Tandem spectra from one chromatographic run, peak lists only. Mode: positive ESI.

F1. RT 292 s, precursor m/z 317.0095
153.0192 ... 26.7
228.0418 ... 2.2
229.0502 ... 6.3
246.0511 ... 4.4
257.0416 ... 5.7
273.0384 ... 5.1
274.0468 ... 20.3
285.0376 ... 10.9
302.0445 ... 100.0
303.0446 ... 9.1

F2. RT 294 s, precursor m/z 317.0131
153.0192 ... 24.7
228.0418 ... 2.5
229.0502 ... 7.0
245.0476 ... 2.1
246.0511 ... 4.8
257.0448 ... 7.2
273.0384 ... 5.2
274.0468 ... 24.1
285.0411 ... 13.0
302.0445 ... 100.0
303.0481 ... 10.4

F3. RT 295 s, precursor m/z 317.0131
153.0192 ... 23.7
228.0418 ... 2.3
229.0502 ... 6.3
246.0544 ... 4.6
257.0448 ... 6.9
273.0418 ... 4.3
274.0468 ... 22.2
285.0411 ... 13.3
302.0445 ... 100.0
303.0481 ... 9.4

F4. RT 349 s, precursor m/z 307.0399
84.9650 ... 25.6
98.9766 ... 15.8
105.0746 ... 14.6
111.9820 ... 14.6
122.9764 ... 13.4
123.0830 ... 18.3
129.9964 ... 17.1
139.0388 ... 17.7
144.9804 ... 13.4
148.1236 ... 14.0
154.9004 ... 12.8
156.8930 ... 29.9
162.9786 ... 12.8
176.9912 ... 12.2
178.9702 ... 11.0
180.1134 ... 20.7
181.0565 ... 18.3
182.8643 ... 12.2
184.8841 ... 100.0
185.8981 ... 17.1
202.8992 ... 26.2
206.9146 ... 12.8
208.9474 ... 13.4
214.9734 ... 15.8
219.1908 ... 13.4
221.9926 ... 12.2
223.9877 ... 21.3
232.8966 ... 15.2
235.0247 ... 18.3
236.8444 ... 18.3
253.0128 ... 13.4
270.9598 ... 12.8
280.1672 ... 15.8
281.0789 ... 16.5
290.1137 ... 12.8
291.1218 ... 14.0

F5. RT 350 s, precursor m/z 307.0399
81.0303 ... 16.2
83.0820 ... 20.6
85.0216 ... 13.2
93.0746 ... 15.4
95.0491 ... 25.7
98.9868 ... 15.4
110.9796 ... 30.1
113.0498 ... 13.2
115.9660 ... 18.4
123.9631 ... 19.8
124.9720 ... 13.2
139.0436 ... 24.3
140.9027 ... 20.6
142.9330 ... 15.4
144.9804 ... 13.2
156.8930 ... 39.7
157.9841 ... 14.7
162.0423 ... 14.0
162.9682 ... 18.4
166.9864 ... 14.7
180.9849 ... 24.3
184.8841 ... 100.0
185.8925 ... 35.3
193.1339 ... 18.4
195.0437 ... 14.0
200.1718 ... 16.2
219.9002 ... 17.6
220.8904 ... 17.6
222.1206 ... 14.7
223.8805 ... 16.9
232.0917 ... 17.6
235.1126 ... 16.9
236.9924 ... 20.6
250.9050 ... 21.3
251.8945 ... 14.7
268.9327 ... 25.0

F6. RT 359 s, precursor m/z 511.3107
131.0506 ... 54.0
132.1021 ... 46.0
139.0363 ... 40.0
187.1444 ... 46.0
195.0637 ... 36.0
211.1447 ... 38.0
223.1739 ... 62.0
271.8733 ... 44.0
293.9002 ... 44.0
303.8964 ... 40.0
311.9133 ... 64.0
322.9253 ... 62.0
331.9291 ... 42.0
357.1732 ... 38.0
359.0123 ... 44.0
360.9028 ... 42.0
365.9227 ... 40.0
371.2965 ... 40.0
377.3332 ... 48.0
386.7470 ... 42.0
390.1021 ... 48.0
400.9911 ... 92.0
407.2141 ... 54.0
424.9169 ... 48.0
428.0479 ... 58.0
429.0136 ... 54.0
461.0877 ... 64.0
467.3432 ... 100.0
467.7281 ... 70.0
468.3743 ... 60.0
469.3756 ... 66.0
469.8101 ... 50.0
471.1637 ... 44.0
471.3547 ... 66.0
488.3452 ... 38.0
493.0815 ... 42.0

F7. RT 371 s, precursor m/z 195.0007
83.0130 ... 2.8
95.0510 ... 5.7
96.0551 ... 2.9
109.0653 ... 2.8
123.0444 ... 3.1
124.0519 ... 31.0
152.0463 ... 100.0
153.0521 ... 3.6
180.0421 ... 21.1

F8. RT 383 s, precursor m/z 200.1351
69.0717 ... 4.6
71.0480 ... 4.3
72.9385 ... 4.1
74.0611 ... 18.1
83.0876 ... 4.2
86.0586 ... 3.2
88.0765 ... 100.0
89.0817 ... 3.6
95.0850 ... 5.0
96.9636 ... 14.7
100.0768 ... 6.4
101.0802 ... 3.6
102.0927 ... 66.2
103.0999 ... 4.5
104.9572 ... 5.5
106.0711 ... 5.5
113.9675 ... 5.2
116.1115 ... 21.2
117.9375 ... 6.8
120.9563 ... 4.2
121.1094 ... 3.1
122.0750 ... 3.6
130.1294 ... 6.4
144.1464 ... 3.6
158.1564 ... 3.8
182.0600 ... 3.7
183.0719 ... 3.0

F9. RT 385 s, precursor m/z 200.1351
60.9876 ... 7.5
72.0813 ... 13.0
72.9368 ... 6.4
74.0611 ... 20.2
83.0913 ... 9.4
85.0669 ... 9.1
88.0727 ... 100.0
89.0837 ... 9.7
90.9472 ... 8.8
94.9673 ... 6.6
95.0850 ... 9.7
96.9596 ... 31.2
97.9675 ... 9.4
100.0809 ... 6.9
102.0927 ... 68.2
102.9380 ... 6.9
104.9551 ... 7.5
106.0627 ... 22.7
107.0744 ... 23.5
112.9802 ... 11.9
113.9675 ... 16.9
115.9727 ... 8.8
116.1049 ... 32.9
116.9287 ... 11.1
117.9309 ... 23.5
120.0893 ... 9.4
121.9552 ... 6.6
124.1203 ... 7.7
126.0011 ... 6.9
129.0835 ... 9.1
130.1271 ... 13.8
133.1081 ... 7.7
142.9526 ... 8.8
175.0612 ... 7.2
182.0628 ... 7.7

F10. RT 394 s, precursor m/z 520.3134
104.1079 ... 14.9
184.0726 ... 100.0
185.0789 ... 2.5

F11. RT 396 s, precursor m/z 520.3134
104.1079 ... 33.0
184.0726 ... 100.0
502.3293 ... 3.8

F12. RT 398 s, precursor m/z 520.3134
86.0984 ... 2.1
104.1079 ... 32.6
184.0726 ... 100.0
185.0789 ... 2.2
502.3247 ... 4.1

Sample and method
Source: Syzygium samarangense
MS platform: Xevo G2-S QTof
Study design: Water decoctions of plant biowaste (fruit peels, bark, leaves) were profiled by untargeted LC-MS/MS to find dye compounds. The design compares chemical profiles between plant species.
Preparation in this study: Fresh plant parts boiled in water (1:20 g/mL, 100 °C, 30 min), lyophilized, resuspended in 50:50 acetonitrile:water at 3 mg/mL; UPLC CSH Fluorophenyl column, positive ESI, Xevo G2-XS QTof, DDA.
Material: fruit peel water extract
Extract: hot water (100 °C, 30 min)
Latitude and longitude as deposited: 32.88 N, 117.23 W
Title: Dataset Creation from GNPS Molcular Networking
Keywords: Natural Dyes, Colorants
